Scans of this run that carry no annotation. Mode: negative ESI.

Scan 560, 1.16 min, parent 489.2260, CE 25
mz: [405.265, 489.226]
intensity: [100, 43]

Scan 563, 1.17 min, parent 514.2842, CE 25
mz: [514.284, 128.567]
intensity: [100, 1]

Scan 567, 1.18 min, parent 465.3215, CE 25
mz: [465.321, 189.069, 242.119, 435.313, 301.214, 128.958, 447.314, 419.271, 405.264, 275.103, 243.076, 89.023, 181.952, 168.036, 182.154, 200.071, 113.986]
intensity: [100, 3, 3, 3, 3, 3, 2, 2, 2, 2, 1, 1, 1, 1, 1, 1, 1]

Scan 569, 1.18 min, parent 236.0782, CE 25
mz: [236.078, 79.938, 132.048, 188.111, 164.071, 192.115, 204.106, 227.033, 103.919, 116.053, 147.045, 218.094]
intensity: [100, 35, 26, 16, 15, 3, 2, 2, 2, 2, 2, 1]

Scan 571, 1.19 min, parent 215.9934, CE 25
mz: [215.993, 148.043, 144.008]
intensity: [100, 16, 2]

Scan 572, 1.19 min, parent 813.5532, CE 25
mz: [405.265, 407.280]
intensity: [100, 50]

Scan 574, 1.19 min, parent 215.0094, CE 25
mz: [215.009, 215.128, 215.059, 214.970, 215.048, 214.961]
intensity: [100, 1, 1, 1, 1, 1]

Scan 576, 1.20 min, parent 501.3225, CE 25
mz: [501.322, 501.145]
intensity: [100, 1]

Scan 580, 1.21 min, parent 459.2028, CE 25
mz: [251.165, 226.870, 413.283, 301.237, 226.846, 391.286, 437.237, 168.052, 301.202, 110.945, 371.226]
intensity: [100, 92, 87, 78, 62, 51, 46, 46, 43, 41, 41]

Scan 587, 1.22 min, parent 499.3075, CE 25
mz: [499.305, 498.934, 499.133, 499.477]
intensity: [100, 1, 1, 1]

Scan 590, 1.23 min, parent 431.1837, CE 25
mz: [431.186, 385.178, 355.166, 135.030, 302.163, 301.221, 197.033, 96.953]
intensity: [100, 79, 69, 56, 55, 33, 29, 29]

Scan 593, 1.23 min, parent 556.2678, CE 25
mz: [214.048, 407.279, 297.224, 472.315, 341.214, 196.038, 301.225, 140.012, 359.226, 78.958, 243.175, 404.279, 271.227, 540.554, 115.920, 331.229, 149.095, 197.218, 435.800, 530.347, 112.985, 120.929]
intensity: [100, 96, 57, 46, 41, 39, 38, 28, 25, 24, 24, 22, 21, 20, 20, 19, 19, 19, 18, 18, 17, 14]

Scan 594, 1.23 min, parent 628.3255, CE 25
mz: [568.304, 343.227, 476.270, 301.237]
intensity: [100, 44, 25, 19]

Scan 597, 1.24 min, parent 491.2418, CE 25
mz: [407.280, 491.242]
intensity: [100, 57]

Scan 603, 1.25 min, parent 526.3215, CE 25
mz: [526.322, 118.051, 480.318, 327.081, 168.048, 87.009, 122.849]
intensity: [100, 39, 24, 16, 16, 15, 14]

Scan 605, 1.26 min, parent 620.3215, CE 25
mz: [152.995, 317.212, 544.281, 315.048, 304.236, 152.981, 359.177, 241.011, 303.234, 560.307, 411.056, 273.221, 108.073, 308.806]
intensity: [100, 64, 58, 43, 31, 25, 22, 21, 18, 18, 17, 16, 16, 15]

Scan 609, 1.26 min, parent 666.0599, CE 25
mz: [666.060, 514.282, 228.047, 301.231, 228.025, 636.063, 158.975]
intensity: [100, 1, 1, 1, 1, 1, 1]

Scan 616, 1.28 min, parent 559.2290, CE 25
mz: [475.268, 115.920, 407.281, 158.975, 112.985, 151.025, 283.976, 144.882, 166.938, 98.097, 302.733, 227.194]
intensity: [100, 18, 15, 12, 9, 6, 4, 4, 4, 4, 4, 4]

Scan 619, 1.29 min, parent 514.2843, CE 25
mz: [514.284, 115.920]
intensity: [100, 1]

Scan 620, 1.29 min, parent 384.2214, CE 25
mz: [384.221, 301.219, 96.054, 120.102, 371.687, 158.011]
intensity: [100, 1, 1, 1, 1, 1]

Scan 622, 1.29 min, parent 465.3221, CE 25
mz: [465.322, 397.222, 405.265, 228.039, 112.984, 313.240, 128.958, 435.314, 301.221, 144.889, 307.723]
intensity: [100, 4, 3, 3, 3, 2, 2, 2, 2, 1, 1]

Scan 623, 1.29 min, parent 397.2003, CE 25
mz: [313.238, 126.904, 75.007]
intensity: [100, 7, 6]

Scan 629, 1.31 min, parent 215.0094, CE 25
mz: [215.009, 215.127, 214.960, 215.058, 215.048, 214.970]
intensity: [100, 1, 1, 1, 1, 1]

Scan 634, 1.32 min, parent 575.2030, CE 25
mz: [491.241, 407.279, 152.853, 229.838]
intensity: [100, 52, 12, 11]

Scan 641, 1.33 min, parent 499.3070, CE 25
mz: [499.306, 112.985]
intensity: [100, 1]

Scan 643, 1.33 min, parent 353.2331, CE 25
mz: [353.236, 167.107, 335.226, 226.902, 193.123, 195.103, 301.226, 235.136, 317.213, 267.160, 269.213, 197.117, 309.207, 223.132, 139.112, 318.853, 78.066]
intensity: [100, 17, 10, 9, 9, 9, 7, 6, 5, 5, 5, 3, 3, 3, 3, 3, 3]

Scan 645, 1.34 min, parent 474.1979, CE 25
mz: [111.081, 168.067, 301.216, 226.876, 198.077, 249.187, 155.107, 428.297, 110.942, 293.262, 388.373, 116.975]
intensity: [100, 57, 43, 39, 39, 39, 32, 30, 26, 24, 23, 22]

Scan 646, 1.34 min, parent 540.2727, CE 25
mz: [343.228, 281.226, 214.047, 325.218, 301.231, 109.064, 196.037, 140.011, 306.041, 429.110, 407.456, 86.086, 189.164, 264.262]
intensity: [100, 53, 46, 24, 19, 17, 16, 15, 13, 12, 11, 11, 11, 10]

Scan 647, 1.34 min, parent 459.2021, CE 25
mz: [228.119, 301.221, 228.097, 89.024, 110.937, 172.121, 298.900, 101.023, 333.902]
intensity: [100, 99, 64, 64, 62, 59, 57, 54, 53]

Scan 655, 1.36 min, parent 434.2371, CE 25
mz: [434.236, 226.781, 124.006, 301.227, 126.002]
intensity: [100, 1, 1, 1, 1]

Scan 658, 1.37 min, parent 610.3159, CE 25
mz: [550.293, 281.227, 325.217, 227.183, 242.080, 224.068, 189.164]
intensity: [100, 85, 66, 19, 12, 5, 5]

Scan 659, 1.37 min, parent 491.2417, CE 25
mz: [407.280, 491.241, 115.920, 158.975]
intensity: [100, 52, 4, 4]

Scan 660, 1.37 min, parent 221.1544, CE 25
mz: [221.154, 152.047, 177.091, 127.075, 207.139, 124.050, 177.127, 202.070]
intensity: [100, 3, 2, 2, 1, 1, 1, 1]

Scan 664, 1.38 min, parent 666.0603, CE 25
mz: [666.060, 166.510]
intensity: [100, 1]

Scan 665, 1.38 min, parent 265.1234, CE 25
mz: [265.123, 96.959, 112.985, 247.113, 230.802, 221.155, 151.025]
intensity: [100, 3, 3, 2, 1, 1, 1]

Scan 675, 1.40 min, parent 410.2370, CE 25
mz: [410.237, 99.924]
intensity: [100, 1]

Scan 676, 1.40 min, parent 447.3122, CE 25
mz: [447.312, 363.252, 110.943, 301.206, 265.035, 348.895, 124.162, 168.058]
intensity: [100, 2, 1, 1, 1, 1, 1, 1]

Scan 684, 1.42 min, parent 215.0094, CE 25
mz: [215.009, 215.165, 214.960, 215.128]
intensity: [100, 1, 1, 1]

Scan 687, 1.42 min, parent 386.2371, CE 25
mz: [386.237, 96.557]
intensity: [100, 1]

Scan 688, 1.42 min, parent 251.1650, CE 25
mz: [251.165, 205.159]
intensity: [100, 2]

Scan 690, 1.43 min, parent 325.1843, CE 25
mz: [325.184, 281.227, 238.171, 307.227, 307.191, 301.221]
intensity: [100, 3, 1, 1, 1, 1]

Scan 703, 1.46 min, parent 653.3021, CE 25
mz: [653.302, 285.126, 227.165, 78.958, 301.229, 227.144, 187.804, 156.886]
intensity: [100, 5, 3, 3, 2, 2, 2, 1]

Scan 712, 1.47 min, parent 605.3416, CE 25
mz: [230.074, 323.235, 469.188, 149.865, 168.049, 190.120, 529.340, 156.173]
intensity: [100, 95, 85, 83, 83, 80, 80, 77]

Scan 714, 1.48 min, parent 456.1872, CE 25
mz: [145.097, 227.018, 388.237, 301.236, 116.930]
intensity: [100, 64, 58, 46, 24]

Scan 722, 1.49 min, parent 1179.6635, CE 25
mz: [552.310, 327.233, 283.243, 612.331, 242.080]
intensity: [100, 71, 20, 5, 5]

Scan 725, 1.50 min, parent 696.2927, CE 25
mz: [128.959, 552.310, 327.233, 283.243, 129.018, 242.080, 229.195]
intensity: [100, 73, 65, 21, 5, 5, 4]

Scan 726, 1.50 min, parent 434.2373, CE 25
mz: [434.237, 124.007, 168.047, 281.752, 301.230, 230.286, 100.037, 250.988, 75.916]
intensity: [100, 7, 1, 1, 1, 1, 1, 1, 1]

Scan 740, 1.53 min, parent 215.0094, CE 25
mz: [215.009, 215.164, 215.058, 215.128, 215.048]
intensity: [100, 1, 1, 1, 1]

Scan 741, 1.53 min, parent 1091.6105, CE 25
mz: [327.233, 524.278, 283.243, 214.048, 229.196]
intensity: [100, 74, 35, 8, 5]

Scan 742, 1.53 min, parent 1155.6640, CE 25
mz: [552.310, 303.233, 528.309, 327.233, 283.243, 242.079, 588.332, 612.331, 259.243]
intensity: [100, 93, 90, 62, 19, 8, 6, 6, 4]

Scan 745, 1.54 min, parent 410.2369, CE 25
mz: [410.237]
intensity: [100]

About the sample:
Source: Mus musculus
Acquired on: Thermo Q Exactive Plus Orbitrap
Study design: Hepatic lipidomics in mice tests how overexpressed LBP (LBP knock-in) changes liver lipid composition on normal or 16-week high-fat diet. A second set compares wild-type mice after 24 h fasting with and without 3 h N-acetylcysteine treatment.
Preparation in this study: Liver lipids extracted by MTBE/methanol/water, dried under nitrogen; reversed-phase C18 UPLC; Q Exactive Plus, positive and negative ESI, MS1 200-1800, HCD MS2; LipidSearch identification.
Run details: treatment: 24 h fasting, no NAC; genotype: wild type; material: liver; method: negative mode, reversed phase C18
Project: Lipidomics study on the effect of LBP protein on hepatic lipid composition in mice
